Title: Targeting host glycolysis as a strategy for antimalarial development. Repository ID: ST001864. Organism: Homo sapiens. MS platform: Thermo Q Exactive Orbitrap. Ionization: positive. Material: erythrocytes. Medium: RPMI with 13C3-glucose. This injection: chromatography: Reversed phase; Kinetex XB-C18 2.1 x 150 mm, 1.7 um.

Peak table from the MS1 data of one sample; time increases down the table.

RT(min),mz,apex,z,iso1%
1.11,188.052,1.2e5,-,-
1.12,319.013,3.7e5,-,-
1.12,207.989,3.1e5,-,-
1.12,743.021,3.0e5,-,-
1.12,153.100,2.9e5,-,-
1.12,172.031,2.8e5,-,-
1.12,177.089,2.6e5,-,-
1.12,249.052,2.3e5,-,-
1.12,103.000,2.1e5,-,-
1.12,194.033,1.8e5,-,-
1.12,255.063,1.7e5,-,-
1.13,207.079,2.7e5,-,-
1.13,220.106,2.7e5,-,-
1.13,617.083,2.0e5,-,-
1.14,173.079,2.3e5,-,-
1.15,392.158,3.6e5,-,-
1.15,297.021,3.6e5,-,-
1.15,369.217,3.6e5,-,-
1.15,214.059,3.4e5,-,-
1.15,148.977,3.4e5,-,-
1.15,272.191,3.1e5,-,-
1.15,393.142,2.7e5,-,-
1.16,113.071,3.8e5,-,-
1.16,323.145,3.7e5,-,-
1.16,176.972,2.7e5,-,-
1.17,100.039,3.6e5,-,-
1.17,136.022,3.5e5,-,-
1.17,139.112,3.3e5,-,-
1.17,173.129,2.9e5,-,-
1.17,115.051,2.7e5,-,-
1.17,85.066,2.0e5,-,-
1.17,141.036,2.0e5,-,-
1.18,229.062,3.7e5,-,-
1.18,127.087,3.7e5,-,-
1.18,157.134,3.5e5,-,-
1.18,348.111,3.2e5,-,-
1.18,85.077,3.1e5,-,-
1.18,127.076,2.8e5,-,-
1.18,139.039,2.7e5,-,-
1.18,161.096,1.9e5,-,-
1.18,99.056,1.8e5,-,-
1.18,107.086,1.7e5,-,-
1.18,137.060,1.3e5,-,-
1.19,112.062,3.8e5,-,-
1.19,81.071,3.3e5,-,-
1.19,136.062,3.3e5,-,-
1.19,73.066,3.0e5,-,-
1.19,496.178,2.7e5,-,-
1.19,141.091,1.7e5,-,-
1.21,233.982,3.7e5,-,-
1.21,113.060,3.5e5,-,-
1.21,87.045,3.4e5,-,-
1.21,176.128,3.3e5,-,-
1.21,88.076,3.3e5,-,-
1.21,216.123,3.2e5,-,-
1.21,187.108,3.0e5,-,-
1.21,129.103,2.9e5,-,-
1.21,200.128,2.9e5,-,-
1.21,95.086,2.8e5,-,-
1.21,141.959,2.7e5,-,-
1.21,145.134,2.7e5,-,-
1.21,141.066,2.6e5,-,-
1.21,121.101,2.4e5,-,-
1.21,93.071,2.2e5,-,-
1.21,161.092,2.1e5,-,-
1.21,223.097,1.9e5,-,-
1.47,185.965,3.6e5,-,-
1.47,228.965,3.4e5,-,-
1.47,260.956,1.9e5,-,-
1.48,203.053,1.6e5,-,-
1.52,156.027,3.0e5,-,-
1.52,78.933,2.8e5,-,-
1.52,65.002,1.2e5,-,-
1.53,219.048,2.7e5,-,-
1.53,210.116,1.0e5,-,-
1.54,757.098,3.7e5,-,-
1.54,78.989,3.2e5,-,-
1.54,756.999,3.0e5,-,-
1.55,658.785,2.9e5,-,-
1.55,180.984,2.9e5,-,-
1.56,157.084,3.6e5,-,-
1.56,213.959,1.1e5,-,-
1.58,127.514,2.2e5,-,-
1.58,205.098,2.1e5,-,-
1.58,132.077,2.0e5,-,-
1.58,193.954,1.9e5,-,-
1.58,193.972,9.4e4,-,-
1.59,236.975,2.5e5,-,-
1.59,133.097,1.3e5,-,-
1.59,294.264,1.2e5,-,-
1.59,301.141,9.3e4,-,-
1.59,209.944,7.6e4,-,-
1.60,204.000,2.4e5,-,-
1.61,100.015,3.5e5,-,-
1.61,721.334,3.1e5,-,-
1.61,135.945,2.9e5,-,-
1.61,229.155,1.0e5,-,-
1.62,172.977,2.0e5,-,-
1.63,122.060,2.0e5,-,-
1.63,211.170,8.3e4,-,-
1.65,191.049,3.3e5,-,-
1.65,797.318,2.9e5,-,-
1.65,358.047,1.1e5,-,-
1.65,137.096,1.1e5,-,-
1.65,180.947,1.0e5,-,-
1.65,227.164,9.3e4,-,-
1.65,354.097,8.4e4,-,-
1.66,616.178,2.6e5,-,-
1.66,205.086,2.3e5,-,-
1.66,546.190,1.9e5,-,-
1.66,207.175,9.5e4,-,-
1.67,340.081,9.0e4,-,-
1.69,167.954,3.1e5,-,-
1.69,76.023,2.0e5,-,-
1.69,162.022,1.4e5,-,-
1.69,637.157,1.1e5,-,-
1.69,335.955,9.1e4,-,-
1.69,259.939,8.8e4,-,-
1.69,324.411,7.4e4,-,-
1.70,653.126,3.4e5,-,-
1.70,439.017,2.7e5,-,-
1.70,142.032,6.9e4,-,-
1.71,118.123,1.1e5,-,-
1.72,757.250,3.5e5,-,-
1.72,152.074,2.1e5,-,-
1.72,722.193,9.1e4,-,-
1.72,350.102,8.4e4,-,-
1.73,224.128,3.1e5,-,-
1.73,757.351,2.5e5,-,-
1.73,165.938,2.4e5,-,-
1.73,257.941,2.0e5,-,-
1.73,185.920,1.8e5,-,-
1.73,658.784,1.6e5,-,-
1.74,241.155,2.6e5,-,-
1.74,203.931,2.4e5,-,-
1.74,352.055,8.3e4,-,-
1.74,173.092,7.5e4,-,-
1.74,170.918,6.9e4,-,-
1.74,225.011,6.7e4,-,-
1.75,396.979,3.8e5,-,-
1.75,346.038,3.5e5,-,-
1.75,208.981,1.5e5,-,-
1.75,664.116,1.4e5,-,-
1.75,332.069,1.4e5,-,-
1.75,189.123,7.4e4,-,-
1.75,146.060,7.1e4,-,-
1.76,722.049,2.6e5,-,-
1.76,311.996,2.5e5,-,-
1.76,332.562,2.0e5,-,-
1.77,211.962,1.7e5,-,-
1.77,757.153,1.5e5,-,-
1.77,291.065,8.1e4,-,-
1.78,421.317,1.4e5,-,-
1.78,399.988,8.5e4,-,-
1.79,219.973,6.8e4,-,-
1.80,721.144,2.8e5,-,-
1.80,721.242,2.6e5,-,-
1.80,174.992,2.5e5,-,-
1.80,432.956,1.1e5,-,-
1.80,193.953,6.2e4,-,-
1.81,797.001,2.8e5,-,-
1.81,236.992,2.7e5,-,-
1.81,841.225,2.5e5,-,-
1.81,331.077,2.3e5,-,-
1.81,192.959,1.9e5,-,-
1.82,688.503,3.2e5,-,-
1.82,257.248,2.5e5,-,-
1.82,757.202,2.1e5,-,-
1.82,113.097,1.9e5,-,-
1.82,175.148,1.5e5,-,-
1.82,79.502,1.3e5,-,-
1.82,301.141,8.2e4,-,-
1.82,157.134,7.1e4,-,-
1.82,637.157,6.9e4,-,-
1.82,324.217,6.9e4,-,-
1.82,139.076,6.5e4,-,-
1.83,280.162,2.7e5,-,-
1.83,159.077,1.4e5,-,-
1.83,239.237,1.1e5,-,-
1.83,196.178,6.5e4,-,-
1.84,193.159,2.2e5,-,-
1.84,157.029,1.9e5,-,-
1.85,372.101,1.3e5,-,-
1.85,110.105,1.2e5,-,-
1.86,797.948,2.3e5,-,-
1.86,147.076,6.6e4,-,-
1.86,132.077,6.5e4,-,-
1.86,169.097,6.5e4,-,-
1.87,230.983,2.1e5,-,-
1.87,222.113,1.8e5,-,-
1.87,217.107,1.7e5,-,-
1.87,146.060,1.6e5,-,-
1.87,213.185,1.4e5,-,-
1.87,171.149,1.2e5,-,-
1.88,274.092,2.1e5,-,-
1.88,251.070,1.7e5,-,-
1.89,721.288,2.4e5,-,-
1.91,85.049,1.5e5,-,-
1.92,97.029,8.7e4,-,-
1.93,220.954,1.7e5,-,-
